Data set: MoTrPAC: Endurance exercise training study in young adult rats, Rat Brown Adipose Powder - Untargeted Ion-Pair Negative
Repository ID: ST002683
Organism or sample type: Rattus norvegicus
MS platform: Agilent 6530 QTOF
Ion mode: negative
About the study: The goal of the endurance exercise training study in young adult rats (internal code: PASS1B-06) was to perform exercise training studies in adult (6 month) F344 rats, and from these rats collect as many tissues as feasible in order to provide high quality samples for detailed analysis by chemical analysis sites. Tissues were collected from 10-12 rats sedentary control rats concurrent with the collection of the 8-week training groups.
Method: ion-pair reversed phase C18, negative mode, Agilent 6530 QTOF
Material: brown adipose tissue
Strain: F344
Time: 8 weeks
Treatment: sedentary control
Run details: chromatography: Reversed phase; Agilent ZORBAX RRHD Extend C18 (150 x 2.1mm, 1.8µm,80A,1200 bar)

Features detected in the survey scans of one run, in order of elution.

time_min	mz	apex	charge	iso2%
6.74	634.993	1.1e4	1	-
6.74	1112.986	9.7e3	1	21
6.74	470.901	7.2e3	-	-
6.74	1194.996	5.3e3	1	34
6.74	1188.984	5.1e3	1	-
6.74	822.971	5.1e3	-	-
6.74	288.943	3.6e3	-	-
6.74	1034.940	3.1e3	-	-
6.74	636.932	3.0e3	-	-
6.74	570.282	3.0e3	-	-
6.74	272.953	2.9e3	-	-
6.74	178.885	2.8e3	-	-
6.74	466.901	2.7e3	-	-
6.74	797.043	2.4e3	-	-
6.74	766.945	2.1e3	-	-
6.74	1036.938	2.1e3	-	-
6.76	746.978	9.4e3	1	-
6.76	250.974	7.5e3	-	-
6.76	936.963	6.1e3	1	58
6.76	994.986	5.8e3	1	-
6.76	1130.959	5.7e3	1	46
6.76	1083.987	5.6e3	1	-
6.76	468.901	5.4e3	-	-
6.76	1001.000	4.6e3	1	-
6.76	642.915	4.0e3	-	-
6.76	467.901	4.0e3	-	-
6.76	881.040	4.0e3	-	-
6.76	341.006	3.7e3	-	-
6.76	458.961	3.5e3	-	-
6.76	363.034	3.4e3	-	-
6.76	469.901	3.1e3	-	-
6.76	1106.975	3.1e3	-	-
6.76	640.913	3.0e3	1	-
6.76	472.904	2.8e3	-	-
6.76	1105.974	2.7e3	-	-
6.76	911.976	2.4e3	-	-
6.76	534.187	2.4e3	-	-
6.76	1188.005	2.4e3	-	-
6.76	706.201	2.2e3	-	-
6.76	1009.949	2.1e3	-	-
6.78	666.058	2.7e3	-	-
6.79	380.976	3.6e3	-	-
6.79	560.001	2.5e3	-	-
6.81	502.988	7.7e3	-	-
6.81	504.985	3.9e3	-	-
6.81	389.098	2.8e3	-	-
6.81	768.959	2.6e3	-	-
6.83	373.023	8.5e3	-	-
6.83	435.021	7.0e3	-	-
6.83	506.997	5.9e3	-	-
6.83	445.050	5.2e3	1	-
6.83	313.004	4.0e3	-	-
6.83	437.018	3.8e3	-	-
6.83	679.010	3.8e3	-	-
6.83	524.972	3.8e3	-	-
6.83	482.102	3.1e3	-	-
6.83	700.991	2.3e3	-	-
6.84	367.055	9.6e3	-	-
6.84	263.008	8.8e3	-	-
6.84	349.082	7.6e3	-	-
6.84	379.039	6.8e3	-	-
6.84	457.002	6.5e3	-	-
6.84	305.056	6.5e3	-	-
6.84	395.005	6.5e3	-	-
6.84	439.030	5.7e3	-	-
6.84	543.078	5.5e3	-	-
6.84	611.042	5.0e3	-	-
6.84	387.057	4.6e3	-	-
6.84	431.084	4.0e3	-	-
6.84	265.004	3.9e3	-	-
6.84	352.956	3.3e3	-	-
6.84	185.043	3.3e3	-	-
6.84	319.017	3.2e3	-	-
6.84	499.051	3.1e3	-	-
6.84	561.048	2.6e3	-	-
6.84	477.009	2.4e3	-	-
6.84	458.999	2.1e3	-	-
6.86	261.029	5.7e3	-	-
6.86	318.076	4.7e3	-	-
6.86	218.982	4.4e3	-	-
6.86	513.014	3.1e3	-	-
6.86	416.993	3.0e3	-	-
6.86	688.050	2.4e3	-	-
6.86	300.985	2.3e3	-	-
6.87	189.041	9.5e3	-	-
6.87	672.086	8.7e3	1	21
6.87	522.054	8.7e3	1	-
6.87	595.043	6.8e3	-	-
6.87	132.924	6.7e3	-	-
6.87	448.071	5.7e3	-	-
6.87	454.087	3.7e3	-	-
6.87	694.067	3.3e3	1	-
6.87	176.936	3.1e3	-	-
6.87	425.032	2.8e3	-	-
6.87	866.079	2.8e3	1	-
6.87	534.010	2.3e3	-	-
6.87	767.058	2.2e3	-	-
6.87	789.036	2.1e3	-	-
6.89	613.159	7.8e3	1	26
6.89	386.005	6.7e3	-	-
6.89	388.001	6.5e3	-	-
6.89	924.108	5.0e3	1	-
6.89	807.155	4.9e3	-	-
6.89	902.127	4.9e3	1	-
6.89	178.844	4.6e3	-	-
6.89	180.842	4.0e3	-	-
6.89	829.135	3.8e3	-	-
6.89	657.124	3.6e3	-	-
6.89	361.998	3.5e3	-	-
6.89	1096.120	2.7e3	1	-
6.89	346.056	2.7e3	-	-
6.89	143.912	2.7e3	-	-
6.89	845.100	2.6e3	-	-
6.89	530.075	2.5e3	-	-
6.89	823.121	2.2e3	-	-
6.91	272.089	8.4e3	-	-
6.91	191.020	8.1e3	-	-
6.91	325.991	7.7e3	-	-
6.91	426.033	7.7e3	-	-
6.91	338.032	7.0e3	-	-
6.91	752.096	6.2e3	1	-
6.91	607.133	5.7e3	-	-
6.91	651.108	4.5e3	-	-
6.91	598.046	4.0e3	-	-
6.91	198.919	3.8e3	-	-
6.91	115.921	3.7e3	-	-
6.91	391.054	3.4e3	-	-
6.91	129.020	3.2e3	-	-
6.91	338.063	3.2e3	-	-
6.91	508.028	3.1e3	-	-
6.91	1059.177	3.0e3	-	-
6.91	1037.198	2.9e3	-	-
6.91	448.014	2.8e3	-	-
6.91	442.005	2.7e3	-	-
6.91	774.076	2.6e3	-	-
6.91	946.088	2.5e3	-	-
6.91	620.028	2.3e3	-	-
6.91	768.060	2.1e3	-	-
6.91	790.042	2.1e3	-	-
6.92	360.014	1.0e4	-	-
6.92	355.025	6.0e3	-	-
6.92	410.061	5.9e3	-	-
6.92	847.067	4.8e3	1	23
6.92	486.045	4.8e3	-	-
6.92	350.041	4.6e3	-	-
6.92	407.017	3.2e3	-	-
6.92	667.095	2.9e3	-	-
6.92	281.959	2.9e3	-	-
6.92	413.035	2.6e3	-	-
6.92	511.046	2.5e3	-	-
6.92	590.050	2.2e3	-	-
6.92	432.043	2.1e3	-	-
6.94	301.967	6.6e3	-	-
6.94	250.996	4.8e3	-	-
6.94	265.944	4.5e3	-	-
6.94	869.049	2.7e3	1	-
6.94	486.221	2.5e3	-	-
6.94	521.003	2.3e3	-	-
6.96	455.146	3.1e3	-	-
6.96	569.205	2.8e3	-	-
6.96	596.225	2.7e3	-	-
6.96	440.051	2.7e3	-	-
6.96	533.228	2.5e3	-	-
6.96	445.009	2.1e3	-	-
6.97	310.102	6.8e3	-	-
6.97	460.134	3.5e3	-	-
6.97	304.983	3.1e3	-	-
6.97	482.115	2.8e3	-	-
6.97	110.986	2.7e3	-	-
6.97	382.051	2.5e3	-	-
6.97	385.023	2.3e3	-	-
6.99	255.984	3.5e3	-	-
6.99	390.933	3.0e3	-	-
6.99	392.106	2.3e3	-	-
6.99	542.985	2.1e3	-	-
7.01	1087.021	5.8e3	-	-
7.01	290.960	4.9e3	-	-
7.01	372.961	4.8e3	-	-
7.01	446.098	3.2e3	-	-
7.01	296.974	2.5e3	-	-
7.02	432.980	5.2e3	-	-
7.02	454.964	2.5e3	-	-
7.04	350.109	2.3e3	-	-
7.06	318.973	2.3e3	-	-
7.07	356.996	3.8e3	-	-
7.07	176.989	3.0e3	-	-
7.07	434.953	2.9e3	-	-
7.09	387.025	5.4e3	-	-
7.09	276.942	4.2e3	-	-
7.09	143.992	3.6e3	-	-
7.09	516.956	3.3e3	1	62
7.09	100.934	3.2e3	-	-
7.09	469.028	2.2e3	-	-
7.11	423.027	9.8e3	-	-
7.11	398.982	5.8e3	-	-
7.11	305.024	4.3e3	-	-
7.11	416.981	4.3e3	-	-
7.11	514.983	4.0e3	-	-
7.11	474.967	3.6e3	-	-
7.11	440.965	3.5e3	1	-
7.11	482.983	3.1e3	-	-
7.11	556.974	3.0e3	-	-
7.11	580.988	2.9e3	-	-
7.11	587.004	2.9e3	-	-
7.11	347.014	2.8e3	-	-
7.11	282.959	2.7e3	-	-
7.11	520.993	2.7e3	-	-
7.11	425.971	2.6e3	-	-
7.11	353.953	2.2e3	-	-
7.12	61.989	1.1e4	-	-
7.12	234.976	1.1e4	1	51
7.12	381.009	1.0e4	-	-
7.12	340.996	8.2e3	-	-
7.12	505.002	6.5e3	-	-
7.12	480.985	5.9e3	-	-
7.12	498.985	5.9e3	1	-
7.12	463.011	5.4e3	-	-
7.12	374.993	5.1e3	-	-
7.12	316.980	5.0e3	-	-
7.12	358.948	4.4e3	-	-
7.12	392.964	4.0e3	-	-
7.12	219.979	4.0e3	-	-
7.12	456.995	3.3e3	-	-
7.12	243.028	3.2e3	-	-
7.12	438.994	2.9e3	-	-
7.12	598.955	2.9e3	-	-
7.12	348.986	2.7e3	-	-
7.12	562.985	2.3e3	-	-
7.12	134.895	2.3e3	-	-
7.12	540.968	2.1e3	-	-
7.14	96.970	6.2e3	-	-
7.14	1108.119	4.9e3	-	-
7.14	119.948	3.3e3	-	-
7.14	401.045	3.0e3	-	-
7.14	334.979	2.7e3	-	-
7.16	720.054	1.0e4	-	-
7.16	782.061	7.9e3	1	-
7.16	1086.138	7.0e3	1	23
7.16	1016.140	5.5e3	-	-
7.16	856.097	5.0e3	-	-
7.16	178.018	4.7e3	-	-
7.16	229.012	4.0e3	-	-
7.16	906.137	3.8e3	-	-
7.16	802.028	2.8e3	-	-
7.17	892.121	8.6e3	1	-
7.17	698.079	8.0e3	-	-
7.17	1012.630	7.9e3	-	-
7.17	576.030	7.1e3	1	42
7.17	638.024	6.6e3	-	-
7.17	774.095	5.0e3	-	-
7.17	820.091	3.0e3	-	-
7.17	655.995	2.5e3	-	-
7.17	951.606	2.5e3	-	-
7.17	984.157	2.2e3	-	-
7.19	963.153	2.3e3	-	-
7.21	99.118	4.5e3	-	-
7.21	60.268	3.5e3	-	-
7.21	408.012	3.2e3	-	-
7.21	99.215	2.7e3	-	-
7.21	60.320	2.6e3	-	-
7.21	69.187	2.2e3	-	-
7.22	559.028	3.0e3	2	-
7.24	983.155	5.3e3	-	-
7.24	551.046	2.1e3	-	-
7.26	1013.132	6.7e3	1	-
7.26	954.614	5.1e3	2	-
7.26	1013.634	3.5e3	-	-
7.26	613.071	2.5e3	-	-
7.26	196.029	2.5e3	-	-
7.26	962.594	2.3e3	1	-
7.26	699.082	2.1e3	-	-
7.26	778.042	2.1e3	-	-
7.27	782.060	8.6e3	1	-
7.27	1015.638	8.2e3	2	-
7.27	720.052	8.0e3	1	33
7.27	603.049	4.2e3	1	-
7.27	726.041	3.9e3	-	-
7.27	856.096	3.3e3	-	-
7.27	418.970	3.0e3	-	-
7.27	700.075	3.0e3	-	-
7.27	798.027	2.9e3	-	-
7.27	1024.117	2.6e3	-	-
7.27	802.030	2.6e3	-	-
7.27	804.040	2.4e3	-	-
7.27	358.944	2.3e3	-	-
7.27	1065.127	2.1e3	-	-
7.29	1108.116	3.1e3	1	-
7.29	119.947	2.5e3	-	-
7.32	1023.103	2.5e3	-	-
7.32	376.209	2.2e3	-	-
7.32	1029.116	2.1e3	1	-
7.34	645.096	9.1e3	1	-
7.34	385.040	3.8e3	-	-
7.34	494.058	2.4e3	-	-
7.36	407.022	8.8e3	1	-
7.36	219.978	5.2e3	-	-
7.36	667.078	3.4e3	-	-
7.36	383.984	2.6e3	-	-
7.36	319.954	2.2e3	-	-
7.37	404.047	1.0e4	1	-
7.37	426.029	5.3e3	-	-
7.37	344.027	3.4e3	-	-
7.37	502.015	3.1e3	-	-
7.37	420.018	2.7e3	-	-
7.39	421.971	4.2e3	-	-
7.39	508.029	3.0e3	-	-
7.39	343.969	2.8e3	-	-
7.39	119.947	2.7e3	-	-
7.39	511.010	2.6e3	-	-
7.41	276.942	3.7e3	-	-
7.41	469.031	2.8e3	-	-
7.42	143.992	6.2e3	-	-
7.42	440.966	3.8e3	1	-
7.42	425.973	3.5e3	-	-
7.42	598.959	3.4e3	-	-
7.42	282.959	2.9e3	-	-
7.42	507.977	2.6e3	-	-
7.42	432.978	2.5e3	-	-
7.42	173.013	2.3e3	-	-
7.42	465.988	2.1e3	-	-
7.44	340.996	8.9e3	-	-
7.44	505.001	8.7e3	1	-
7.44	498.984	6.5e3	-	-
7.44	700.118	6.0e3	1	-
7.44	587.002	3.9e3	-	-
7.44	400.981	3.6e3	-	-
7.44	99.927	3.6e3	-	-
7.44	516.957	3.5e3	1	-
7.44	416.982	3.5e3	-	-
7.44	176.989	3.3e3	-	-
7.44	556.972	3.0e3	-	-
7.44	350.979	2.9e3	-	-
7.44	301.979	2.9e3	-	-
7.44	215.923	2.6e3	-	-
7.46	100.935	4.1e3	-	-
7.46	358.949	4.1e3	-	-
7.46	117.929	2.4e3	-	-
7.46	237.952	2.3e3	-	-
7.46	662.991	2.3e3	-	-
7.49	442.972	3.3e3	-	-
7.49	466.988	3.1e3	-	-
7.49	507.000	2.7e3	-	-
7.51	187.982	8.1e3	-	-
7.51	113.023	6.0e3	-	-
7.51	342.997	5.0e3	-	-
7.51	425.000	4.7e3	-	-
7.51	185.007	3.6e3	-	-
7.51	349.013	3.4e3	-	-
7.51	386.989	3.4e3	-	-
7.51	431.010	3.2e3	-	-
7.51	206.981	3.0e3	-	-
7.51	486.962	2.7e3	-	-
7.51	524.977	2.3e3	-	-
7.52	103.005	1.1e4	-	-
7.52	480.996	9.6e3	-	-
7.52	189.009	6.9e3	-	-
7.52	474.969	4.7e3	-	-
7.52	157.012	4.7e3	-	-
7.52	85.028	4.1e3	-	-
7.52	1024.007	3.3e3	-	-
7.52	600.970	3.1e3	-	-
7.52	502.982	2.3e3	-	-
7.52	550.991	2.2e3	-	-
7.52	513.015	2.2e3	-	-
7.52	348.971	2.2e3	-	-
7.52	161.014	2.1e3	-	-
7.54	87.010	3.4e3	-	-
7.54	115.997	3.2e3	-	-
7.54	393.009	3.1e3	-	-
7.54	439.981	2.9e3	-	-
7.54	271.012	2.5e3	-	-
7.56	320.093	7.3e3	-	-
7.56	342.075	3.6e3	-	-
7.57	311.015	6.0e3	-	-
7.57	435.086	3.5e3	-	-
7.57	414.999	3.0e3	-	-
7.57	572.988	2.9e3	-	-
7.57	524.970	2.5e3	-	-
7.57	236.947	2.4e3	-	-
7.57	408.989	2.4e3	-	-
7.59	313.989	3.2e3	-	-
7.59	432.113	3.2e3	-	-
7.59	490.988	2.7e3	-	-
7.61	131.945	2.8e3	-	-
7.62	456.994	4.0e3	-	-
7.62	400.988	2.9e3	-	-
7.62	368.977	2.6e3	-	-
7.62	343.032	2.1e3	-	-
7.64	374.992	7.3e3	1	-
7.64	199.023	3.5e3	-	-
7.64	292.991	3.1e3	-	-
7.64	434.952	2.9e3	-	-
7.64	221.030	2.7e3	-	-
7.64	382.012	2.5e3	-	-
7.64	201.998	2.3e3	-	-
7.66	340.995	9.1e3	1	-
7.66	341.022	5.8e3	-	-
7.66	236.972	5.2e3	-	-
7.66	438.992	3.1e3	-	-
7.66	343.998	2.9e3	-	-
